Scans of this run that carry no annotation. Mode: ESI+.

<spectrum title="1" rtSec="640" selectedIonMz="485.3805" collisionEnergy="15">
<mz>485.3781 216.8383 158.9627 473.3308 138.1385 184.8905 134.0967 255.0220 427.6645 112.8962 429.2799</mz>
<int>1.000 0.845 0.517 0.500 0.396 0.362 0.276 0.259 0.259 0.241 0.241</int>
</spectrum>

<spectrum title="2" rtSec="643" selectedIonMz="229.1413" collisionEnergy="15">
<mz>173.0874 124.0901 147.1061 162.1021 130.0666 213.1197 174.1272 203.1291 125.0706 108.0562 130.0517 148.0744 188.1078 189.1115 123.0806 174.0766 101.9639 118.0640</mz>
<int>1.000 0.727 0.659 0.636 0.614 0.614 0.545 0.477 0.424 0.409 0.409 0.409 0.401 0.386 0.364 0.341 0.318 0.318</int>
</spectrum>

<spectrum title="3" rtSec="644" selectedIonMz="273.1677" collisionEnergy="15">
<mz>273.1700 184.0903 133.0773 174.0999 231.1359 227.1324 233.1185 199.1231 122.9238</mz>
<int>1.000 0.295 0.217 0.202 0.202 0.194 0.132 0.124 0.116</int>
</spectrum>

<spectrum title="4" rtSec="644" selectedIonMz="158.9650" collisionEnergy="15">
<mz>147.0810 134.0715 118.0640 143.0764 104.0502 145.0777 131.0481 147.0668 145.0831</mz>
<int>1.000 0.944 0.778 0.611 0.556 0.528 0.417 0.417 0.389</int>
</spectrum>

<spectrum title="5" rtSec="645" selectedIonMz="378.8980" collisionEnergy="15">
<mz>174.0669 339.1534 184.8903 339.3674 243.0964 106.9493 179.9743 147.0059</mz>
<int>1.000 0.900 0.767 0.633 0.567 0.549 0.500 0.467</int>
</spectrum>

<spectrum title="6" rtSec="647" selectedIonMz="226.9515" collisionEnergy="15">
<mz>134.0993 160.0890 189.1140 149.1068 158.0878 170.0705 146.0777 162.1039 183.1186</mz>
<int>1.000 0.912 0.882 0.735 0.618 0.500 0.441 0.441 0.441</int>
</spectrum>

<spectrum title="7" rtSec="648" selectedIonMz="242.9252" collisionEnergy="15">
<mz>227.1097 131.0630 224.1030 177.1019 117.0591 146.0721 109.0739 157.0767 202.1087 167.0767 161.0704</mz>
<int>1.000 0.850 0.700 0.697 0.675 0.525 0.475 0.450 0.425 0.400 0.375</int>
</spectrum>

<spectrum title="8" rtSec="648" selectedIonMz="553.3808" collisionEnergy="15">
<mz>553.3757 528.0771 216.8387 216.9242 499.3680 518.8330 216.9917 374.2331 214.9684 283.2542 399.9336 112.8995 293.0085</mz>
<int>1.000 0.569 0.555 0.512 0.413 0.384 0.313 0.313 0.299 0.270 0.242 0.226 0.213</int>
</spectrum>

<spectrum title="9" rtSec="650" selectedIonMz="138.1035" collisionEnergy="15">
<mz>137.3485</mz>
<int>1.000</int>
</spectrum>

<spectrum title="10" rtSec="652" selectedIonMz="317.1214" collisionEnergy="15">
<mz>317.1222 284.0839 228.1383 145.0909 154.9677 180.0927 184.8895 255.1173</mz>
<int>1.000 0.500 0.400 0.371 0.355 0.329 0.286 0.214</int>
</spectrum>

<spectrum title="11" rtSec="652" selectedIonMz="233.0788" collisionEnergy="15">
<mz>165.1123 158.0984 144.0807 107.0645 175.1023 208.0993 206.0721 206.1336 145.0836 178.1066 179.1214 133.0759 164.1181 134.0938 164.1242 181.0761 158.0934</mz>
<int>1.000 0.857 0.758 0.660 0.660 0.511 0.468 0.468 0.426 0.423 0.404 0.362 0.340 0.319 0.319 0.319 0.209</int>
</spectrum>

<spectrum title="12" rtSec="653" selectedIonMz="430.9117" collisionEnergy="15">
<mz>311.2910 312.2981 311.2965 219.1461 283.2623 313.2995 309.1306 311.2285 184.9557 112.8951 154.9677 386.1312 226.9516 135.1189 373.1225 158.9655 306.7204</mz>
<int>1.000 0.563 0.443 0.274 0.250 0.180 0.172 0.156 0.156 0.149 0.141 0.133 0.125 0.117 0.117 0.110 0.110</int>
</spectrum>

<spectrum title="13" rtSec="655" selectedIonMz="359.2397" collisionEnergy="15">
<mz>359.2393 273.7910 331.0359 314.2044 224.0269 342.3643 331.7769 293.0329 220.9995 301.1404 239.9676 128.1248 231.1052 135.0022 240.7671 241.1776 271.1566 285.1377</mz>
<int>1.000 0.138 0.104 0.102 0.094 0.084 0.081 0.079 0.076 0.069 0.066 0.059 0.059 0.053 0.053 0.048 0.046 0.043</int>
</spectrum>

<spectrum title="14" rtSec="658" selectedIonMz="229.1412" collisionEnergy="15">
<mz>229.1445 153.9067 198.1080 143.0872 176.0679 103.0193 107.0623 191.1021 149.0673 202.1366 192.0883 104.0479 149.0840 148.0873 151.0397</mz>
<int>1.000 0.396 0.396 0.384 0.300 0.288 0.276 0.252 0.240 0.237 0.228 0.216 0.216 0.204 0.199</int>
</spectrum>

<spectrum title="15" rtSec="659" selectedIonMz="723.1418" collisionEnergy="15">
<mz>292.0102 232.8948 327.1432 287.1264 146.1197 692.2021 298.0949 350.8311 433.8588 664.6026 514.8684 240.8452 436.8466 496.7184 671.7020 416.1926 162.0159 238.0736</mz>
<int>1.000 0.431 0.395 0.360 0.337 0.326 0.314 0.314 0.291 0.291 0.267 0.256 0.256 0.256 0.256 0.244 0.221 0.209</int>
</spectrum>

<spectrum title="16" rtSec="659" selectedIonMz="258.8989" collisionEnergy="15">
<mz>119.0624 190.1574 166.0820 123.1179 197.1063 203.1572 157.0862 135.0923 199.1190 214.1359 128.0638 147.0901 144.0779 227.1197 189.1147 125.0617 161.1040</mz>
<int>1.000 0.879 0.788 0.727 0.727 0.727 0.725 0.697 0.697 0.697 0.636 0.606 0.545 0.545 0.485 0.455 0.424</int>
</spectrum>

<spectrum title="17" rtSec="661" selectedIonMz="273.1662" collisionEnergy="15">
<mz>273.1645 161.0805 214.1497 108.0461 180.0754 244.1774 136.0896 215.1190 259.2029 102.0920 185.0717 125.0591 246.1878 257.1415 147.0985 230.1569</mz>
<int>1.000 0.961 0.755 0.664 0.549 0.504 0.481 0.458 0.454 0.430 0.412 0.366 0.366 0.366 0.340 0.320</int>
</spectrum>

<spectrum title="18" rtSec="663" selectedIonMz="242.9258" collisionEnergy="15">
<mz>124.0852 212.0623 201.0999 160.0902 140.0423 195.1020 186.0721 202.1183 185.1163 148.0598 172.1088 119.0607 157.0744</mz>
<int>1.000 0.600 0.483 0.367 0.333 0.333 0.329 0.317 0.312 0.300 0.283 0.250 0.250</int>
</spectrum>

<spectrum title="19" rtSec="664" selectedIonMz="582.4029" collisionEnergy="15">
<mz>582.4034 174.9356 471.9622 500.5778 124.9231 570.8034 242.9278 549.0706 454.1975 106.9533 200.8637 106.9194 508.1014 318.9918 498.2326 226.9543 484.2582 178.0040</mz>
<int>1.000 0.193 0.152 0.144 0.130 0.130 0.118 0.116 0.105 0.099 0.097 0.091 0.080 0.072 0.072 0.072 0.069 0.061</int>
</spectrum>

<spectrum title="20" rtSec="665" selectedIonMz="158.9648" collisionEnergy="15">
<mz>143.0755 143.0606 146.0853 145.0799 118.0557</mz>
<int>1.000 0.679 0.552 0.464 0.286</int>
</spectrum>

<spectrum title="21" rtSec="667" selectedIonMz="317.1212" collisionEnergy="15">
<mz>317.1236 257.1766 276.1101 186.1138 150.1448 176.1058 182.9082 141.0728 257.1421 247.1335 206.0066</mz>
<int>1.000 0.996 0.861 0.700 0.646 0.592 0.539 0.511 0.511 0.485 0.431</int>
</spectrum>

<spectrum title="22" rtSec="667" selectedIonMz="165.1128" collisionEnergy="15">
<mz>150.1039 107.0644 139.0942 152.0673 124.0804 123.0891 133.0751 146.0971 124.0849</mz>
<int>1.000 0.965 0.828 0.793 0.788 0.642 0.552 0.483 0.385</int>
</spectrum>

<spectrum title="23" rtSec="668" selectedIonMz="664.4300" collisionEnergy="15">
<mz>122.9252 242.9291 182.9668 258.8159 481.3767 600.5070 591.6941 637.0359 664.4376 247.9183 335.7451 114.8953 123.9393 266.9767 639.7106 650.4115 226.9506 349.1336</mz>
<int>1.000 0.288 0.252 0.216 0.216 0.209 0.194 0.180 0.180 0.173 0.166 0.158 0.158 0.144 0.144 0.144 0.137 0.137</int>
</spectrum>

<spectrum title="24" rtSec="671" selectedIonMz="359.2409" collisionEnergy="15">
<mz>359.2407 236.7486 119.0853 121.0872 340.3499 224.0299 149.0216 313.2020 242.2843 305.1354 161.0902</mz>
<int>1.000 0.141 0.098 0.098 0.092 0.066 0.055 0.052 0.043 0.043 0.040</int>
</spectrum>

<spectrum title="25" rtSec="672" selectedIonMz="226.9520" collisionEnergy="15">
<mz>105.0480 208.0901 172.1059 158.0959 182.1517 212.0697 214.1200 134.0989 144.0809</mz>
<int>1.000 0.911 0.800 0.778 0.600 0.556 0.467 0.333 0.333</int>
</spectrum>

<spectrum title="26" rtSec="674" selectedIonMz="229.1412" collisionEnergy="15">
<mz>148.1119 132.0759 224.8594 229.1390 186.1913 137.8997 201.1405 184.0744 189.1553 213.1409 146.0957 175.1272 185.1197 212.0681</mz>
<int>1.000 0.825 0.718 0.562 0.438 0.421 0.404 0.333 0.316 0.316 0.263 0.263 0.263 0.263</int>
</spectrum>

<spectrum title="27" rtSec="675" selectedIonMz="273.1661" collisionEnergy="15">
<mz>273.1698 189.1148 149.9807 176.1486 188.1408 130.0692 213.1241 186.1261 225.9685 188.0988 201.0500</mz>
<int>1.000 0.520 0.491 0.351 0.323 0.309 0.281 0.267 0.267 0.225 0.211</int>
</spectrum>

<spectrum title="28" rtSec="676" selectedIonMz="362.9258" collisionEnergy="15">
<mz>145.0754 216.1255 239.0334 168.1493 337.1747 160.8997 228.0212 179.9866 336.2539 231.1028</mz>
<int>1.000 0.958 0.958 0.953 0.875 0.833 0.708 0.625 0.625 0.583</int>
</spectrum>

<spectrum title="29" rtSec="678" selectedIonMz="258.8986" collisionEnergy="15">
<mz>216.1331 172.1059 189.0532 143.0841 188.1020 130.0692 175.1123 211.2121 121.0631 200.1188 228.7419 204.0523 174.0979 201.1219 162.1056 199.8924 109.0753 174.0878</mz>
<int>1.000 0.876 0.816 0.611 0.571 0.551 0.551 0.551 0.489 0.449 0.449 0.428 0.408 0.408 0.404 0.388 0.366 0.326</int>
</spectrum>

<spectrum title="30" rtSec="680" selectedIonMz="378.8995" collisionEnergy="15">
<mz>184.8878 236.1600 107.9663 323.1704 151.0724 213.0101</mz>
<int>1.000 0.594 0.467 0.312 0.250 0.234</int>
</spectrum>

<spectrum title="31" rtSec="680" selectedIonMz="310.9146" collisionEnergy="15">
<mz>231.0766 213.1074 254.1108 116.0585 228.1216 253.1404 193.1177 299.3184 224.1525 254.0976</mz>
<int>1.000 0.818 0.818 0.788 0.667 0.667 0.545 0.545 0.485 0.485</int>
</spectrum>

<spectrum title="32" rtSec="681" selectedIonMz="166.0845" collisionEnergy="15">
<mz>152.1484 128.0618 126.1065 125.0900 109.0773 131.0746 106.0615 137.1174</mz>
<int>1.000 0.603 0.540 0.508 0.348 0.333 0.286 0.222</int>
</spectrum>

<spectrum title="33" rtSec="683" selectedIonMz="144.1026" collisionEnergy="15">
<mz>101.0419 115.0562 133.0899 103.9557 114.0103 128.0706 130.0652 105.9547 131.0591</mz>
<int>1.000 1.000 0.786 0.714 0.679 0.679 0.643 0.590 0.571</int>
</spectrum>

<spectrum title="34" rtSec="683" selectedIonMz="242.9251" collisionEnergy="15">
<mz>172.1102 214.0619 203.1505 197.9632 162.1109 169.0864 163.0945 174.9963 188.1074 117.0672 226.1337 228.1449 132.0831 206.8908 115.0893 132.1021 220.9483</mz>
<int>1.000 0.963 0.926 0.851 0.815 0.778 0.704 0.704 0.693 0.667 0.630 0.630 0.593 0.593 0.519 0.519 0.519</int>
</spectrum>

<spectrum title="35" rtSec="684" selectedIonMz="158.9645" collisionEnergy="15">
<mz>118.0657 146.0844 143.0687 147.0799 143.0728 127.0562 140.0491 105.0474 115.0530 136.1139 117.0578</mz>
<int>1.000 0.667 0.525 0.515 0.475 0.379 0.315 0.288 0.288 0.227 0.212</int>
</spectrum>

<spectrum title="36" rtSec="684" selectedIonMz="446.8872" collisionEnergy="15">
<mz>184.8895 244.8881 106.9470 266.1920 288.1743 313.1433 369.2968 327.7313</mz>
<int>1.000 0.939 0.849 0.667 0.667 0.667 0.667 0.485</int>
</spectrum>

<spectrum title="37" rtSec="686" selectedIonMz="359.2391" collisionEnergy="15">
<mz>359.2401 268.2987 304.0635 287.0540 320.9378 333.7489 313.9877 258.1406 225.0327 300.3334 245.2379 320.1169 320.8635 353.7052 271.1492 217.2238 224.1201 264.0240</mz>
<int>1.000 0.088 0.068 0.057 0.057 0.057 0.051 0.048 0.046 0.046 0.042 0.042 0.042 0.037 0.035 0.033 0.033 0.033</int>
</spectrum>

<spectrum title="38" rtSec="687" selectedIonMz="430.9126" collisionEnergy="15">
<mz>311.2928 158.9645 313.3007 366.1653 311.2219 158.9600 184.8840 416.0223 312.2917 324.9840</mz>
<int>1.000 0.431 0.352 0.257 0.248 0.216 0.209 0.152 0.143 0.143</int>
</spectrum>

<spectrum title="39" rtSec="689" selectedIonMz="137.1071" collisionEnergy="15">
<mz>109.0110</mz>
<int>1.000</int>
</spectrum>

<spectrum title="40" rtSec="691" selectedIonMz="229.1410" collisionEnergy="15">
<mz>229.1413 190.1297 193.0484 200.1187 212.0661 187.0988 147.1150 149.1113 123.0857 144.0807 184.2127 210.8817 189.0260 115.8805 185.1195</mz>
<int>1.000 0.750 0.536 0.482 0.428 0.406 0.393 0.393 0.375 0.357 0.339 0.303 0.303 0.268 0.268</int>
</spectrum>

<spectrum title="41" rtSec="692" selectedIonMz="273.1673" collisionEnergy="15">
<mz>273.1659 204.1800 246.1291 131.0857 130.0659 188.9958 147.0799 273.1713 123.0446 160.1131 136.9688 232.1070 162.9957 180.0809 257.1079 147.1021 167.9100</mz>
<int>1.000 0.636 0.545 0.530 0.515 0.469 0.360 0.339 0.333 0.303 0.288 0.257 0.242 0.242 0.242 0.227 0.227</int>
</spectrum>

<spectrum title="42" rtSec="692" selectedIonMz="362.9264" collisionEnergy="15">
<mz>170.9408 227.0266 301.2255</mz>
<int>1.000 0.950 0.800</int>
</spectrum>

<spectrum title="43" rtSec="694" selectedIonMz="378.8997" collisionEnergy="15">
<mz>184.9824 360.6752 189.0329 329.1535 351.1079 359.2570 147.9957 106.9493 294.0260 226.1078 349.1633 256.1083 121.0389 340.3636</mz>
<int>1.000 0.853 0.765 0.765 0.765 0.765 0.668 0.618 0.588 0.529 0.529 0.526 0.487 0.412</int>
</spectrum>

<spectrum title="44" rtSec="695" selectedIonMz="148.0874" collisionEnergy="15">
<mz>106.0521 107.0599 110.0807 100.9380 132.0808 109.0752 107.0320</mz>
<int>1.000 0.585 0.453 0.336 0.321 0.311 0.283</int>
</spectrum>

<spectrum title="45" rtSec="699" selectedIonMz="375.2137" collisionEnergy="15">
<mz>191.0411 255.2330 135.0817 148.1147 219.1379 365.1342 203.0596 200.8677 184.8902 316.1813 157.1025 214.2526</mz>
<int>1.000 0.949 0.846 0.846 0.744 0.744 0.590 0.587 0.513 0.513 0.436 0.359</int>
</spectrum>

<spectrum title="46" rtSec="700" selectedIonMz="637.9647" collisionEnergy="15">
<mz>169.9877 338.8593 485.3545 200.9544 396.7981 451.2309 248.9454 420.8557 502.3423 420.8056 184.8887 407.1906 552.4757 615.8999 139.9129 282.0436 300.7984 304.1407</mz>
<int>1.000 0.839 0.839 0.774 0.774 0.709 0.645 0.645 0.645 0.613 0.581 0.581 0.548 0.548 0.516 0.484 0.484 0.484</int>
</spectrum>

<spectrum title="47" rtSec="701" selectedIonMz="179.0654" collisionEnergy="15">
<mz>138.1059 121.0413 109.0392 120.0838 122.0823 163.0832 135.0640 152.0594</mz>
<int>1.000 0.738 0.690 0.613 0.500 0.357 0.356 0.333</int>
</spectrum>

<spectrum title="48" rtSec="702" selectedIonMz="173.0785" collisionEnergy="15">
<mz>118.0607 160.0888 130.0654 131.0755 121.0894 160.1000 100.8627 120.0795 136.0903 103.0552 169.1005 160.1164 146.0930 137.0920</mz>
<int>1.000 0.732 0.714 0.696 0.393 0.393 0.375 0.375 0.375 0.339 0.339 0.322 0.301 0.286</int>
</spectrum>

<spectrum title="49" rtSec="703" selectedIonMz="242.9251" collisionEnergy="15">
<mz>155.0860 189.1180 174.0901 144.9911 211.1179 124.0877 135.0916 144.0790 174.1014 120.0782 108.0691 210.1306 185.1205 201.1341 115.0550 163.0892</mz>
<int>1.000 1.000 0.816 0.763 0.736 0.631 0.631 0.579 0.579 0.553 0.526 0.526 0.474 0.474 0.447 0.421</int>
</spectrum>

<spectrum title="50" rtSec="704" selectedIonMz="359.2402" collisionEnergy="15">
<mz>359.2424 211.1212 271.1674 268.3023 209.1187 188.0312 203.1289 336.8748 257.1693 133.0635 215.1203</mz>
<int>1.000 0.263 0.220 0.202 0.190 0.165 0.159 0.110 0.098 0.086 0.086</int>
</spectrum>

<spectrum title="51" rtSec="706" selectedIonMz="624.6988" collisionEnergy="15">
<mz>407.3635 576.6929 589.5974 579.1555 556.7434 369.6502 393.0107 335.4075 563.6560 194.8708 407.1972 554.4697 287.0195 482.9151 250.8729 467.7708 200.9544 281.0457</mz>
<int>1.000 1.000 0.910 0.803 0.768 0.750 0.750 0.643 0.643 0.625 0.589 0.571 0.554 0.536 0.500 0.464 0.446 0.429</int>
</spectrum>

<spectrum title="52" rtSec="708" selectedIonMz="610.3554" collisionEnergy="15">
<mz>355.0728 582.0101 590.0137 357.0688 610.3538 356.0693 581.0075 459.1582 581.3342 577.3519 147.0656 268.9911 404.9715 174.0108 340.9995 268.9734 341.0198 266.9971</mz>
<int>1.000 0.471 0.425 0.368 0.333 0.241 0.236 0.207 0.195 0.190 0.172 0.167 0.161 0.149 0.149 0.126 0.126 0.121</int>
</spectrum>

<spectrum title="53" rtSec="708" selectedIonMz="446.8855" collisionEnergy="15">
<mz>106.9500 254.9280 391.1926 158.9655 184.8890 358.6595</mz>
<int>1.000 0.338 0.311 0.284 0.243 0.243</int>
</spectrum>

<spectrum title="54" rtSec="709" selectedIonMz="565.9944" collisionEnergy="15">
<mz>566.0018 287.1492 144.9292 226.9473 364.1416 261.8416 133.0876 200.8651 114.1277 218.8584 528.4719 158.9655</mz>
<int>1.000 0.956 0.721 0.500 0.456 0.427 0.382 0.279 0.250 0.235 0.235 0.235</int>
</spectrum>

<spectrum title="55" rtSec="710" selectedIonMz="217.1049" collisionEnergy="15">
<mz>143.0738 128.1076 136.0229 157.0782 115.0580 177.0759 106.0675 121.0891 128.0633 132.0756 202.0782 159.0923 108.0575 160.1167 211.1135</mz>
<int>1.000 0.857 0.857 0.714 0.619 0.619 0.493 0.476 0.452 0.452 0.452 0.428 0.403 0.381 0.333</int>
</spectrum>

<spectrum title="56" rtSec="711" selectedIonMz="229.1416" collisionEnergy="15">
<mz>124.0588 170.0967 169.0802 146.0695 144.0798 145.0644 202.1480 168.0841 216.8921 131.0609 173.0708</mz>
<int>1.000 0.897 0.769 0.667 0.487 0.487 0.487 0.480 0.410 0.408 0.359</int>
</spectrum>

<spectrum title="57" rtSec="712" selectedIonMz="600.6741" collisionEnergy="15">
<mz>513.8959 591.4087 142.9492 580.2997 390.8080 571.3178 112.8974 324.2878 179.0270 442.8131 457.3265 163.1105 296.9325 457.2573 534.7805 575.3047 492.1828 565.6305</mz>
<int>1.000 0.936 0.787 0.660 0.617 0.596 0.532 0.489 0.447 0.404 0.404 0.383 0.383 0.319 0.319 0.319 0.298 0.298</int>
</spectrum>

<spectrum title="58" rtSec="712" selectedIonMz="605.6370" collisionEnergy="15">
<mz>585.3016 580.6736 381.4015 523.6471 317.0223 200.9516 135.0049 425.4919 554.1826 581.3292 369.1175 599.3408 113.0015 237.0789 575.3842 602.2735 581.3552 112.8969</mz>
<int>1.000 0.590 0.426 0.410 0.353 0.320 0.295 0.254 0.254 0.238 0.221 0.197 0.188 0.188 0.180 0.180 0.172 0.164</int>
</spectrum>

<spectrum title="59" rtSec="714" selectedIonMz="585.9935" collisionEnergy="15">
<mz>508.7815 501.4838 347.1658 580.1439 255.9736 511.7884 414.6962 561.5290 407.4368 422.3060 405.4072 417.7775 574.3712 305.1660 108.9499 233.0712 280.1667 511.4793</mz>
<int>1.000 0.456 0.422 0.422 0.411 0.411 0.367 0.344 0.333 0.322 0.311 0.289 0.289 0.278 0.267 0.256 0.255 0.244</int>
</spectrum>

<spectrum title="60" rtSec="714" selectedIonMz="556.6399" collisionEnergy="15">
<mz>158.9655 316.3470 177.1774 547.2850 362.8624 434.1593 533.6758 388.8232 216.8375 524.5659 245.0576 352.1518 405.8461 234.9745 268.8508 352.8116 392.2798 519.2507</mz>
<int>1.000 0.708 0.585 0.585 0.561 0.561 0.488 0.463 0.439 0.415 0.390 0.390 0.390 0.366 0.366 0.366 0.366 0.366</int>
</spectrum>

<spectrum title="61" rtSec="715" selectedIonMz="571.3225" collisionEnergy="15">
<mz>276.7839 371.1614 536.9969 561.9239 524.1011 233.8988 244.8916 292.7252 363.1794 106.9531 240.9994 303.0074 321.9889 322.8877 510.3614 174.9332 232.8138 278.9536</mz>
<int>1.000 0.872 0.872 0.769 0.718 0.667 0.667 0.590 0.590 0.539 0.487 0.487 0.461 0.436 0.436 0.410 0.410 0.410</int>
</spectrum>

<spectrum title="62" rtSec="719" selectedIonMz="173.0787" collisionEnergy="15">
<mz>158.0955 140.0515 121.0776 132.0555 160.1000 144.0784 159.0937 148.1137 123.0935 154.9070 103.9343 135.0882 135.1060</mz>
<int>1.000 0.829 0.771 0.657 0.628 0.600 0.514 0.457 0.428 0.428 0.400 0.400 0.400</int>
</spectrum>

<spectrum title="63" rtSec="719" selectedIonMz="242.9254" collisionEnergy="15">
<mz>147.1802 156.1770 148.0855 124.0854 189.1405 135.0799 124.0899 114.0929 184.1126 146.0714 185.1134 163.1006 129.0716 145.0648 123.0804 116.9553 225.1136</mz>
<int>1.000 0.907 0.860 0.834 0.744 0.628 0.624 0.535 0.535 0.442 0.442 0.419 0.417 0.413 0.395 0.372 0.326</int>
</spectrum>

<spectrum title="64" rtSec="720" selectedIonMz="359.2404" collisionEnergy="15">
<mz>359.2448 359.2371 194.1017 255.9164 271.1814 314.1990 313.2095 218.8340 102.0916 224.0259 299.3017 318.2157 143.0893</mz>
<int>1.000 0.988 0.378 0.320 0.222 0.222 0.189 0.172 0.164 0.140 0.140 0.123 0.115</int>
</spectrum>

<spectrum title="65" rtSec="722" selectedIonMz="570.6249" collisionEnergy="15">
<mz>260.2463 491.1136 298.9155 538.9647 228.0939 363.2205 144.9068 499.3498 510.5527 464.0385 291.2310 374.2407 570.6177 204.9862 487.0017 133.0826 399.3648 400.7426</mz>
<int>1.000 0.651 0.587 0.587 0.571 0.556 0.540 0.492 0.492 0.460 0.444 0.444 0.444 0.428 0.413 0.397 0.397 0.397</int>
</spectrum>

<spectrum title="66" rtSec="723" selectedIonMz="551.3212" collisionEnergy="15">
<mz>257.0043 465.2351 432.1626 500.1272 503.4319 418.0890 525.7490 525.9310 536.2005 543.1814 523.2878 298.3482 522.3137 494.6658 541.7628 414.0859</mz>
<int>1.000 0.924 0.795 0.770 0.770 0.744 0.718 0.693 0.590 0.590 0.564 0.487 0.436 0.410 0.410 0.385</int>
</spectrum>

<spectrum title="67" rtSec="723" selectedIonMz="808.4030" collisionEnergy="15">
<mz>808.4104 771.4556 466.7571 128.9556 768.9772 769.9905 572.8325 617.6047 493.3047 542.4586 556.7742 548.5381 574.6688 771.9569 608.6252 682.7247 198.0312 333.1030</mz>
<int>1.000 0.391 0.143 0.109 0.109 0.099 0.096 0.093 0.087 0.087 0.087 0.084 0.084 0.081 0.075 0.075 0.068 0.068</int>
</spectrum>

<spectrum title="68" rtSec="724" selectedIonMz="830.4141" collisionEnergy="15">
<mz>830.4153 466.8489 764.8749 781.4481 707.6157 362.1525 793.9821 482.7791 789.4462 575.3620 144.9252 572.9963 693.4871 150.9778 412.0389 756.3823 770.4357 514.8831</mz>
<int>1.000 0.091 0.091 0.091 0.088 0.084 0.084 0.077 0.073 0.071 0.064 0.060 0.060 0.059 0.055 0.051 0.051 0.049</int>
</spectrum>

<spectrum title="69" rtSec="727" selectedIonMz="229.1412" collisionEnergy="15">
<mz>229.1427 149.0828 173.1026 205.0899 172.0848 184.0895 157.0918 148.0884 174.1276 188.0809 150.0740 170.0986 187.1218 189.0322 117.0374 158.1001 132.0822</mz>
<int>1.000 0.306 0.263 0.213 0.192 0.192 0.171 0.156 0.156 0.149 0.135 0.135 0.135 0.133 0.121 0.114 0.100</int>
</spectrum>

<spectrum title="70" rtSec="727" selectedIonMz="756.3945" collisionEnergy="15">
<mz>756.3868 292.0246 607.6646 280.9792 505.8525 388.0949 448.9695 737.9413 501.2717 706.9194 692.2197 741.0543 705.9203 552.7606 720.8646 309.0714 415.0284 558.2447</mz>
<int>1.000 0.188 0.188 0.162 0.157 0.152 0.152 0.152 0.146 0.141 0.120 0.120 0.115 0.110 0.110 0.105 0.105 0.105</int>
</spectrum>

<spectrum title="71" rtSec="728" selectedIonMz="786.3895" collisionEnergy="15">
<mz>786.3852 749.4543 109.1017 163.8432 736.9312 736.4134 737.9288 744.8715 748.9786 695.6840 735.9296 749.4352 378.8990 451.3698 226.9545 738.9608 577.3174 391.1426</mz>
<int>1.000 0.265 0.169 0.169 0.155 0.152 0.145 0.145 0.145 0.134 0.134 0.124 0.121 0.117 0.114 0.110 0.096 0.093</int>
</spectrum>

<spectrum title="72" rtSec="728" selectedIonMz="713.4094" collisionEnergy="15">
<mz>713.4133 639.2122 680.7079 653.3860 677.3159 213.1138 357.1927 316.7632 311.0900 514.7867 642.9169 442.7811 596.7834 492.2165 152.9340 530.5320 415.3107 455.2983</mz>
<int>1.000 0.474 0.391 0.301 0.203 0.196 0.188 0.181 0.173 0.166 0.166 0.158 0.158 0.150 0.147 0.135 0.128 0.128</int>
</spectrum>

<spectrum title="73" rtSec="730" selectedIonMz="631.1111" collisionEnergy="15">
<mz>631.1173 427.5259 552.1116 376.8755 316.0368 520.6201 222.9097 628.9196 257.3255 345.3670 252.8627 321.2558 445.8077 581.3253 584.8275 615.0083 625.2866 369.9196</mz>
<int>1.000 0.209 0.198 0.194 0.168 0.152 0.141 0.141 0.137 0.137 0.130 0.130 0.122 0.122 0.122 0.122 0.122 0.118</int>
</spectrum>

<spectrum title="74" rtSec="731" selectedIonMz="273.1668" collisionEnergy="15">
<mz>273.1702 213.1658 148.0891 258.1027 136.0781 257.1515 220.2070 231.0629 156.0836 176.1444 255.8443 220.8676</mz>
<int>1.000 0.193 0.152 0.152 0.138 0.131 0.124 0.124 0.103 0.103 0.103 0.097</int>
</spectrum>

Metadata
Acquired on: Waters SYNAPT G2-S
